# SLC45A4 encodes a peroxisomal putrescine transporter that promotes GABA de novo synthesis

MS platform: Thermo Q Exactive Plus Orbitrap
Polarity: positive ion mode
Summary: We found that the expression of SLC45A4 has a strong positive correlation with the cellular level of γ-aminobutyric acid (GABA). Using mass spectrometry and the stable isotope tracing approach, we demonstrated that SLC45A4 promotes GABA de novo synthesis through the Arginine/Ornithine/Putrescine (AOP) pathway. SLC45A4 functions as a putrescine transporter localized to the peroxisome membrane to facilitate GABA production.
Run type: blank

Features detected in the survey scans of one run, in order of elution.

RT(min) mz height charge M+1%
2.23 238.201 1.6e5 - -
2.23 284.185 1.5e5 - -
2.23 192.138 1.2e5 - -
2.23 239.089 1.2e5 - -
2.23 147.080 9.1e4 - -
2.23 235.154 7.5e4 - -
2.23 211.173 6.9e4 - -
2.23 278.131 5.5e4 - -
2.23 203.091 4.4e4 - -
2.24 337.104 1.7e5 - -
2.24 111.039 8.3e4 - -
2.24 292.284 5.3e4 - -
2.24 212.024 5.3e4 - -
2.24 352.305 5.0e4 - -
2.24 118.065 4.9e4 - -
2.24 213.160 4.8e4 - -
2.24 213.109 3.7e4 - -
2.24 224.185 1.7e5 - -
2.24 207.159 1.5e5 - -
2.24 388.211 1.4e5 1 27
2.24 310.222 1.4e5 - -
2.24 107.967 1.1e5 - -
2.24 182.138 1.0e5 - -
2.24 284.970 8.8e4 - -
2.24 306.263 7.5e4 - -
2.24 306.952 7.4e4 - -
2.24 252.188 7.3e4 - -
2.24 399.177 6.6e4 - -
2.24 232.169 6.0e4 - -
2.24 209.153 5.5e4 - -
2.24 183.078 5.3e4 - -
2.24 183.018 5.1e4 - -
2.24 166.966 5.1e4 - -
2.24 223.154 5.0e4 - -
2.24 181.133 4.9e4 - -
2.24 322.258 4.2e4 - -
2.24 84.081 3.9e4 - -
2.24 194.154 3.9e4 - -
2.24 218.138 3.7e4 - -
2.24 144.102 3.6e4 - -
2.25 124.076 1.5e5 - -
2.25 210.028 1.5e5 - -
2.25 214.984 1.5e5 - -
2.25 180.982 1.4e5 - -
2.25 322.185 1.3e5 - -
2.25 384.207 1.3e5 - -
2.25 163.968 1.3e5 - -
2.25 268.211 1.2e5 - -
2.25 200.968 1.0e5 - -
2.25 301.212 9.9e4 - -
2.25 399.250 9.2e4 - -
2.25 209.013 8.3e4 - -
2.25 324.274 7.5e4 - -
2.25 265.956 7.5e4 - -
2.25 101.060 7.4e4 - -
2.25 208.934 7.0e4 - -
2.25 431.384 6.7e4 - -
2.25 186.952 6.7e4 - -
2.25 196.118 6.0e4 - -
2.25 268.992 5.9e4 - -
2.25 408.308 5.8e4 - -
2.25 266.196 5.6e4 - -
2.25 269.208 5.6e4 - -
2.25 336.310 5.4e4 - -
2.25 280.175 4.9e4 - -
2.25 202.144 4.7e4 - -
2.25 270.279 4.6e4 - -
2.25 216.979 4.5e4 - -
2.25 257.135 4.4e4 - -
2.25 324.201 4.2e4 - -
2.25 202.963 4.2e4 - -
2.25 262.165 4.1e4 - -
2.25 338.341 4.1e4 - -
2.25 141.983 3.9e4 - -
2.25 290.975 3.8e4 - -
2.25 318.191 3.8e4 - -
2.26 365.135 1.7e5 1 25
2.26 164.971 1.3e5 - -
2.26 196.012 1.2e5 - -
2.26 224.979 1.1e5 - -
2.26 205.998 1.1e5 - -
2.26 207.993 1.1e5 - -
2.26 181.997 9.0e4 - -
2.26 170.997 7.2e4 - -
2.26 168.025 6.3e4 - -
2.26 259.153 5.5e4 - -
2.26 250.177 4.7e4 - -
2.26 198.008 4.7e4 - -
2.26 252.144 4.4e4 - -
2.26 196.995 4.2e4 - -
2.26 284.170 4.1e4 - -
2.26 165.112 1.2e5 - -
2.26 110.060 1.1e5 - -
2.26 179.128 8.6e4 - -
2.26 167.106 6.4e4 - -
2.26 225.109 6.1e4 - -
2.26 240.144 4.6e4 - -
2.26 325.997 4.2e4 - -
2.27 209.052 1.1e5 - -
2.27 208.169 9.5e4 - -
2.27 112.112 8.4e4 - -
2.27 201.109 7.9e4 - -
2.27 96.045 7.4e4 - -
2.27 298.346 7.0e4 - -
2.27 102.111 5.8e4 - -
2.27 181.169 5.2e4 - -
2.27 420.278 4.6e4 - -
2.27 184.096 3.8e4 - -
2.28 231.084 1.2e5 - -
2.28 760.583 1.1e5 1 54
2.28 168.102 9.3e4 - -
2.28 258.279 8.4e4 - -
2.28 140.107 7.4e4 - -
2.28 168.138 6.4e4 - -
2.28 316.320 6.0e4 - -
2.28 246.242 5.5e4 - -
2.28 226.165 5.1e4 - -
2.28 237.196 4.7e4 - -
2.28 138.066 4.4e4 - -
2.28 254.160 4.0e4 - -
2.28 734.568 1.8e5 1 43
2.28 332.330 1.4e5 - -
2.28 304.284 1.4e5 - -
2.28 703.573 9.5e4 - -
2.28 270.154 8.9e4 - -
2.28 290.268 8.9e4 - -
2.28 226.128 8.7e4 - -
2.28 275.110 7.0e4 - -
2.28 156.102 7.0e4 - -
2.28 272.294 6.8e4 - -
2.28 566.308 6.5e4 - -
2.28 282.191 6.2e4 - -
2.28 238.165 6.1e4 - -
2.28 227.175 6.1e4 - -
2.28 186.185 6.0e4 - -
2.28 98.060 5.7e4 - -
2.28 233.070 5.7e4 - -
2.28 158.117 5.0e4 - -
2.28 180.138 4.6e4 - -
2.28 166.086 4.6e4 - -
2.28 172.170 4.2e4 - -
2.29 174.149 1.5e5 - -
2.29 304.299 1.5e5 - -
2.29 326.377 1.3e5 - -
2.29 469.078 1.0e5 - -
2.29 158.190 8.5e4 - -
2.29 706.536 8.5e4 - -
2.29 432.280 8.4e4 - -
2.29 283.175 7.0e4 - -
2.29 133.076 6.5e4 - -
2.29 157.170 5.5e4 - -
2.29 184.133 5.0e4 - -
2.29 103.087 3.9e4 - -
2.29 242.284 3.8e4 - -
2.29 284.331 1.6e5 - -
2.29 395.059 1.2e5 - -
2.29 138.091 9.9e4 - -
2.29 808.567 9.4e4 - -
2.29 214.253 9.0e4 - -
2.29 678.469 9.0e4 - -
2.29 277.104 9.0e4 - -
2.29 144.175 8.8e4 - -
2.29 169.133 8.7e4 - -
2.29 327.349 8.6e4 - -
2.29 186.221 7.7e4 - -
2.29 496.339 7.0e4 - -
2.29 314.180 6.7e4 - -
2.29 82.053 5.9e4 - -
2.29 476.306 5.2e4 - -
2.29 177.112 4.7e4 - -
2.29 296.170 4.6e4 - -
2.29 198.148 4.4e4 - -
2.29 144.138 4.3e4 - -
2.30 305.157 1.4e5 - -
2.30 284.206 1.4e5 - -
2.30 253.175 1.2e5 - -
2.30 209.138 4.8e4 - -
2.30 270.315 4.7e4 - -
2.30 522.596 4.5e4 - -
2.31 155.154 8.6e4 - -
2.31 240.040 1.1e5 - -
2.31 141.102 6.4e4 - -
2.32 124.087 1.5e5 - -
2.32 224.051 5.1e4 - -
2.32 149.013 3.8e4 - -
2.32 107.071 5.2e4 - -
2.32 209.149 5.0e4 - -
2.32 95.061 3.4e4 - -
2.33 133.086 1.2e5 - -
2.33 197.008 5.9e4 - -
2.33 111.056 4.8e4 - -
2.33 210.196 4.5e4 - -
2.33 138.968 4.3e4 - -
2.34 89.060 1.3e5 - -
2.34 313.234 3.9e4 - -
2.34 254.996 5.6e4 - -
2.34 306.263 4.5e4 - -
2.34 324.274 4.2e4 - -
2.34 164.971 3.8e4 - -
2.34 106.046 3.5e4 - -
2.35 365.995 6.3e4 - -
2.35 378.960 6.0e4 - -
2.35 305.974 5.3e4 - -
2.35 287.220 4.7e4 - -
2.35 462.146 4.4e4 - -
2.35 208.039 3.2e4 - -
2.36 138.128 5.7e4 - -
2.36 399.177 4.7e4 - -
2.36 154.134 3.3e4 - -
2.36 337.983 1.0e5 - -
2.36 165.965 3.8e4 - -
2.36 144.102 3.5e4 - -
2.37 224.009 5.7e4 - -
2.37 298.986 4.4e4 - -
2.37 165.138 3.4e4 - -
2.37 180.138 4.6e4 - -
2.37 242.023 4.0e4 - -
2.37 248.070 3.3e4 - -
2.38 263.031 1.0e5 - -
2.39 356.990 6.2e4 - -
2.39 198.055 3.1e4 - -
2.40 224.000 4.9e4 - -
2.40 207.043 4.0e4 - -
2.40 352.305 3.9e4 - -
2.41 213.160 4.2e4 - -
2.41 86.097 5.7e4 - -
2.41 259.074 3.6e4 - -
2.41 266.974 3.5e4 - -
2.42 243.045 6.8e4 - -
2.42 207.989 4.7e4 - -
2.42 457.959 3.7e4 - -
2.42 296.206 3.3e4 - -
2.42 273.189 3.3e4 - -
2.42 264.976 3.3e4 - -
2.42 197.176 4.7e4 - -
2.42 441.004 4.0e4 - -
2.43 358.012 1.6e5 - -
2.43 280.979 7.6e4 - -
2.43 141.998 4.4e4 - -
2.43 188.092 4.0e4 - -
2.43 146.165 3.9e4 - -
2.43 166.086 3.8e4 - -
2.43 180.138 3.6e4 - -
2.43 310.043 3.6e4 - -
2.43 310.061 3.3e4 - -
2.43 346.951 5.5e4 - -
2.43 311.039 4.5e4 - -
2.43 172.170 4.1e4 - -
2.44 196.952 5.5e4 - -
2.44 117.139 5.3e4 - -
2.44 299.040 3.9e4 - -
2.44 366.013 8.3e4 - -
2.44 97.992 6.4e4 - -
2.44 174.112 5.3e4 - -
2.44 323.991 4.6e4 - -
2.44 141.102 4.0e4 - -
2.44 208.031 3.8e4 - -
2.44 202.144 3.8e4 - -
2.44 141.983 3.3e4 - -
2.44 248.070 3.1e4 - -
2.44 332.990 3.0e4 - -
2.45 323.002 1.1e5 - -
2.45 380.997 4.9e4 - -
2.45 301.141 4.6e4 - -
2.45 232.169 4.4e4 - -
2.45 282.032 3.8e4 - -
2.46 179.067 3.3e4 - -
2.46 240.999 1.7e5 - -
2.46 313.234 4.0e4 - -
2.46 164.092 3.8e4 - -
2.46 197.992 3.4e4 - -
2.47 216.128 5.0e4 - -
2.47 344.014 4.8e4 - -
2.47 172.133 4.4e4 - -
2.48 496.956 7.5e4 - -
2.48 203.223 5.1e4 - -
2.48 166.086 4.2e4 - -
2.48 210.196 4.1e4 - -
2.48 441.981 3.7e4 - -
2.48 99.056 3.4e4 - -
2.48 278.131 3.9e4 - -
2.49 480.978 9.5e4 - -
2.49 362.982 7.9e4 - -
2.49 186.024 5.9e4 - -
2.49 204.071 4.2e4 - -
2.49 101.116 3.8e4 - -
2.49 343.036 3.6e4 - -
2.49 164.067 3.6e4 - -
2.50 225.021 5.8e4 - -
2.50 282.026 4.9e4 - -
2.50 146.165 3.6e4 - -
2.50 138.066 3.2e4 - -
2.51 204.016 1.3e5 - -
2.51 178.123 5.8e4 - -
2.51 150.112 4.7e4 - -
2.51 313.234 4.1e4 - -
2.51 269.208 4.0e4 - -
2.51 166.107 3.6e4 - -
2.51 299.040 3.6e4 - -
2.51 259.154 3.3e4 - -
2.51 164.092 3.0e4 - -
2.51 344.032 4.1e4 - -
2.51 357.988 3.7e4 - -
2.51 84.081 3.4e4 - -
2.52 243.053 7.2e4 - -
2.52 158.117 4.2e4 - -
2.52 447.986 3.8e4 - -
2.52 441.981 3.7e4 - -
2.52 144.102 3.6e4 - -
2.52 250.024 4.4e4 - -
2.52 164.079 4.3e4 - -
2.52 169.133 4.2e4 - -
2.52 194.146 4.1e4 - -
2.52 457.959 4.0e4 - -
2.52 159.149 3.7e4 - -
2.53 204.053 4.4e4 - -
2.53 164.971 4.3e4 - -
2.53 228.072 5.2e4 - -
2.53 324.002 4.9e4 - -
2.53 160.133 3.2e4 - -
2.54 240.065 6.2e4 - -
2.54 359.991 4.5e4 - -
2.54 210.028 4.5e4 - -
2.54 154.134 4.0e4 - -
2.54 173.128 3.7e4 - -
2.54 463.963 3.3e4 - -
2.54 143.081 3.1e4 - -
2.54 398.988 6.0e4 - -
2.54 207.993 4.5e4 - -
2.55 105.996 8.8e4 - -
2.55 103.087 4.4e4 - -
2.55 186.148 3.4e4 - -
2.56 176.996 7.9e4 - -
2.56 284.970 4.4e4 - -
2.56 107.967 3.8e4 - -
2.56 280.175 4.0e4 - -
2.56 138.968 3.8e4 - -
2.56 115.076 3.7e4 - -
2.56 87.056 3.5e4 - -
2.56 264.976 3.5e4 - -
2.57 348.038 1.8e5 - -
2.57 389.015 7.1e4 - -
2.57 441.004 3.9e4 - -
2.57 273.189 3.8e4 - -
2.57 292.284 3.2e4 - -
2.57 183.011 5.3e4 - -
2.57 196.118 4.4e4 - -
2.57 166.107 4.0e4 - -
2.57 208.169 3.7e4 - -
2.58 232.169 4.2e4 - -
2.58 168.025 3.9e4 - -
2.58 224.000 3.9e4 - -
2.58 164.092 3.4e4 - -
2.58 296.957 5.8e4 - -
2.58 165.013 5.7e4 - -
2.58 287.220 5.0e4 - -
2.58 92.071 4.6e4 - -
2.58 210.133 4.6e4 - -
2.58 175.090 3.9e4 - -
2.58 310.042 3.6e4 - -
2.58 316.001 3.1e4 - -
2.59 339.970 5.2e4 - -
2.59 80.989 4.3e4 - -
2.59 344.032 4.1e4 - -
2.59 216.128 3.8e4 - -
2.59 270.279 3.8e4 - -
2.59 158.117 4.3e4 - -
2.59 281.952 4.2e4 - -
2.59 207.989 4.1e4 - -
2.59 173.128 4.0e4 - -
2.59 228.159 3.7e4 - -
2.59 169.133 3.5e4 - -
2.59 101.116 3.5e4 - -
2.60 186.185 4.4e4 - -
2.60 197.992 4.3e4 - -
2.60 181.133 3.9e4 - -
2.60 258.169 3.9e4 - -
2.60 343.036 3.4e4 - -
2.60 118.065 3.4e4 - -
2.61 242.046 6.4e4 - -
2.61 465.001 5.8e4 - -
2.61 145.097 5.4e4 - -
2.61 157.050 4.6e4 - -
2.61 301.983 4.4e4 - -
2.61 159.149 4.0e4 - -
2.61 167.106 3.6e4 - -
2.61 203.223 3.6e4 - -
2.61 126.103 3.5e4 - -
2.61 98.060 3.5e4 - -
2.61 438.968 5.0e4 - -
2.61 117.139 4.5e4 - -
2.61 172.170 3.8e4 - -
2.61 180.138 3.6e4 - -
2.62 107.967 4.0e4 - -
2.62 202.144 4.1e4 - -
2.62 247.115 3.9e4 - -
2.62 115.076 3.5e4 - -
2.63 123.040 4.2e4 - -
2.63 99.056 3.7e4 - -
2.63 178.035 3.3e4 - -
